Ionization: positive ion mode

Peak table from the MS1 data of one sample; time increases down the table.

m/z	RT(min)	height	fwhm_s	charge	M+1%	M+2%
255.010	0.05	4.4e3	5	-	-	-
255.945	0.07	9.3e3	2	-	-	-
271.916	0.09	3.8e3	15	-	-	-
236.999	0.11	4.5e3	4	-	-	-
257.979	0.13	7.2e3	3	-	-	-
274.968	0.14	3.9e3	4	-	-	-
255.013	0.14	4.0e3	2	-	-	-
146.974	0.17	3.6e3	10	-	-	-
129.978	0.18	4.1e3	3	-	-	-
177.952	0.19	7.2e3	3	-	-	-
301.077	0.19	3.6e3	7	1	26	-
236.999	0.19	4.7e3	3	-	-	-
220.169	0.21	5.2e3	3	-	-	-
272.936	0.22	6.0e3	8	-	-	-
255.945	0.22	1.0e4	10	-	-	-
220.166	0.23	5.1e3	3	-	-	-
126.990	0.24	4.7e3	8	-	-	-
279.096	0.25	7.0e3	4	-	-	-
145.001	0.25	4.2e3	10	-	-	-
295.120	0.26	2.0e4	2	-	-	-
297.116	0.26	1.3e4	2	-	-	-
322.138	0.26	3.9e3	2	-	-	-
146.977	0.26	3.4e3	3	-	-	-
293.120	0.27	1.0e4	3	1	15	-
185.022	0.27	6.7e3	2	-	-	-
218.974	0.28	4.7e3	9	-	-	-
308.665	0.28	4.2e3	3	-	-	-
308.167	0.29	1.3e4	2	-	-	-
455.238	0.29	1.2e4	3	1	20	-
161.090	0.29	7.0e3	3	-	-	-
305.148	0.30	1.5e4	1	1	12	40
275.987	0.30	4.4e3	3	-	-	-
126.997	0.30	1.1e4	2	-	-	-
168.024	0.30	9.5e3	2	-	-	-
159.558	0.30	7.1e3	2	-	-	-
186.037	0.30	5.7e3	1	-	-	-
282.068	0.30	5.0e3	2	-	-	-
198.940	0.31	2.6e4	2	-	-	-
239.966	0.31	2.6e4	2	-	-	-
301.037	0.31	2.4e4	1	-	-	-
169.045	0.31	2.2e4	1	-	-	-
255.942	0.31	1.9e4	3	-	-	-
245.234	0.31	1.8e4	2	-	-	-
146.028	0.31	1.8e4	2	-	-	-
182.960	0.31	1.1e4	1	-	-	-
323.092	0.31	1.1e4	2	1	35	-
216.950	0.31	1.0e4	2	-	-	-
300.076	0.31	9.9e3	2	-	-	-
200.972	0.31	9.8e3	1	-	-	-
168.565	0.31	9.7e3	2	-	-	-
145.006	0.31	9.3e3	3	-	-	-
341.102	0.31	8.3e3	2	-	-	-
178.120	0.31	8.0e3	1	2	20	-
73.530	0.31	6.9e3	2	-	-	-
195.993	0.31	6.2e3	1	-	-	-
83.014	0.31	5.4e3	2	-	-	-
199.612	0.31	4.6e3	2	-	-	-
163.106	0.31	4.2e3	3	-	-	-
177.570	0.31	4.1e3	2	-	-	-
186.633	0.31	3.7e3	2	-	-	-
171.044	0.31	3.4e3	1	-	-	-
149.951	0.31	3.3e3	2	-	-	-
342.103	0.31	5.6e3	2	-	-	-
109.073	0.31	3.7e3	2	-	-	-
126.100	0.31	3.4e3	16	-	-	-
185.113	0.32	5.1e3	2	-	-	-
317.056	0.32	4.1e3	2	-	-	-
171.148	0.32	4.1e3	3	-	-	-
169.093	0.32	2.4e4	1	-	-	-
524.999	0.32	2.1e4	1	-	-	-
321.034	0.32	1.6e4	1	-	-	-
540.972	0.32	1.4e4	1	-	-	-
408.922	0.32	9.9e3	1	-	-	-
238.068	0.32	4.5e3	2	-	-	-
427.154	0.33	2.6e4	1	-	-	-
320.870	0.33	2.2e4	2	-	-	-
443.129	0.33	2.1e4	1	-	-	-
440.871	0.33	1.8e4	2	-	-	-
614.983	0.33	1.7e4	2	-	-	-
682.970	0.33	1.2e4	1	-	-	-
411.015	0.33	1.1e4	1	-	-	-
508.862	0.33	1.0e4	2	-	-	-
345.027	0.33	8.5e3	1	-	-	-
750.958	0.33	8.3e3	1	-	-	-
456.847	0.33	8.2e3	1	-	-	-
356.909	0.33	7.8e3	2	-	-	-
637.312	0.33	7.6e3	2	-	-	-
628.863	0.33	7.4e3	1	-	-	-
712.823	0.33	7.2e3	1	-	-	-
396.876	0.33	7.1e3	2	-	-	-
666.994	0.33	6.2e3	1	-	-	-
372.884	0.33	5.3e3	1	-	-	-
780.812	0.33	4.9e3	1	-	-	-
848.804	0.33	3.9e3	1	-	-	-
326.888	0.33	2.5e4	1	-	-	-
870.795	0.33	2.1e4	1	-	-	-
494.977	0.33	2.1e4	2	-	-	-
494.814	0.33	2.1e4	1	-	-	-
886.769	0.33	1.9e4	1	-	-	-
498.904	0.33	1.9e4	1	-	-	-
464.863	0.33	1.7e4	1	-	-	-
578.941	0.33	1.7e4	1	-	-	-
566.894	0.33	1.6e4	1	-	-	-
310.914	0.33	1.6e4	1	-	-	-
630.953	0.33	1.3e4	1	-	-	-
276.872	0.33	1.3e4	1	-	-	-
124.921	0.33	1.3e4	1	-	-	-
634.881	0.33	1.2e4	1	-	-	-
698.943	0.33	1.1e4	1	-	-	-
702.871	0.33	9.9e3	1	-	-	-
90.976	0.33	9.8e3	2	-	-	-
355.060	0.33	9.3e3	1	-	-	-
351.988	0.33	9.2e3	1	-	-	-
178.058	0.33	8.8e3	2	-	-	-
188.175	0.33	8.3e3	2	-	-	-
532.854	0.33	8.2e3	1	-	-	-
189.159	0.33	8.1e3	2	-	-	-
361.000	0.33	7.4e3	1	-	-	-
555.956	0.33	7.1e3	1	-	-	-
575.000	0.33	7.1e3	1	-	-	-
653.279	0.33	6.8e3	2	-	-	-
336.844	0.33	6.2e3	1	-	-	-
684.802	0.33	6.1e3	1	-	-	-
646.930	0.33	5.8e3	2	-	-	-
336.014	0.33	5.1e3	1	-	-	-
294.939	0.33	4.2e3	1	-	-	-
560.878	0.33	4.1e3	2	-	-	-
580.941	0.33	3.2e3	1	-	-	-
206.886	0.34	2.7e4	2	-	-	-
371.032	0.34	1.8e4	1	-	-	-
231.988	0.34	1.6e4	1	-	-	-
197.100	0.34	1.2e4	2	-	-	-
179.089	0.34	8.3e3	2	-	-	-
559.879	0.34	4.8e3	1	-	-	-
239.921	0.34	2.5e4	2	-	-	-
165.986	0.34	1.7e4	1	-	-	-
213.074	0.34	1.1e4	2	-	-	-
150.012	0.34	9.6e3	1	-	-	-
212.851	0.34	4.0e3	1	-	-	-
180.901	0.35	1.8e4	2	-	-	-
196.877	0.35	1.3e4	2	-	-	-
185.958	0.35	1.0e4	2	-	-	-
177.023	0.35	8.8e3	2	-	-	-
399.145	0.35	5.3e3	2	-	-	-
157.109	0.35	3.4e3	2	-	-	-
158.090	0.35	2.5e4	1	-	-	-
353.053	0.35	1.5e4	1	-	-	-
164.928	0.35	1.4e4	2	-	-	-
169.057	0.35	1.3e4	1	-	-	-
151.046	0.35	1.1e4	1	-	-	-
189.134	0.35	8.7e3	1	-	-	-
305.000	0.35	8.4e3	2	-	-	-
137.069	0.35	7.2e3	2	-	-	-
162.953	0.35	6.7e3	2	-	-	-
321.927	0.35	6.6e3	2	-	-	-
170.092	0.35	6.3e3	3	-	-	-
155.041	0.35	4.7e3	2	-	-	-
291.129	0.36	1.7e4	2	-	-	-
332.987	0.36	1.4e4	3	-	-	-
326.014	0.36	1.2e4	1	-	-	-
192.024	0.36	8.9e3	2	-	-	-
124.998	0.36	7.9e3	1	-	-	-
289.943	0.36	6.7e3	1	-	-	-
452.945	0.36	6.6e3	2	-	-	-
320.975	0.36	6.5e3	2	-	-	-
341.989	0.36	4.8e3	2	-	-	-
195.002	0.36	4.6e3	2	-	-	-
516.055	0.36	3.7e3	1	-	-	-
283.020	0.36	2.4e4	3	-	-	-
241.029	0.36	2.3e4	2	-	-	-
84.042	0.36	1.6e4	1	-	-	-
253.007	0.36	1.4e4	2	-	-	-
126.020	0.36	1.1e4	1	-	-	-
235.021	0.36	9.3e3	1	-	-	-
102.052	0.36	5.5e3	1	-	-	-
298.994	0.36	5.4e3	2	-	-	-
290.965	0.36	4.6e3	2	-	-	-
383.080	0.36	4.5e3	3	-	-	-
304.163	0.36	4.5e3	4	-	-	-
376.962	0.36	4.1e3	2	-	-	-
257.003	0.37	1.2e4	2	-	-	-
324.047	0.37	8.3e3	2	-	-	-
382.079	0.37	6.8e3	3	-	-	-
485.067	0.37	4.9e3	2	-	-	-
80.972	0.37	4.2e3	2	-	-	-
97.027	0.37	3.8e3	2	-	-	-
489.116	0.37	3.4e3	1	-	-	-
501.048	0.37	3.4e3	2	-	-	-
114.065	0.37	1.7e4	2	-	-	-
284.081	0.37	7.1e3	3	-	-	-
647.120	0.37	3.5e3	2	-	-	-
83.058	0.37	3.4e3	2	-	-	-
430.969	0.37	3.3e3	2	-	-	-
306.063	0.37	3.3e3	2	-	-	-
171.148	0.38	2.1e4	2	-	-	-
274.090	0.38	2.0e4	3	-	-	-
264.118	0.38	1.6e4	3	-	-	-
138.054	0.38	1.1e4	2	-	-	-
292.108	0.38	1.0e4	2	-	-	-
471.063	0.38	9.7e3	2	-	-	-
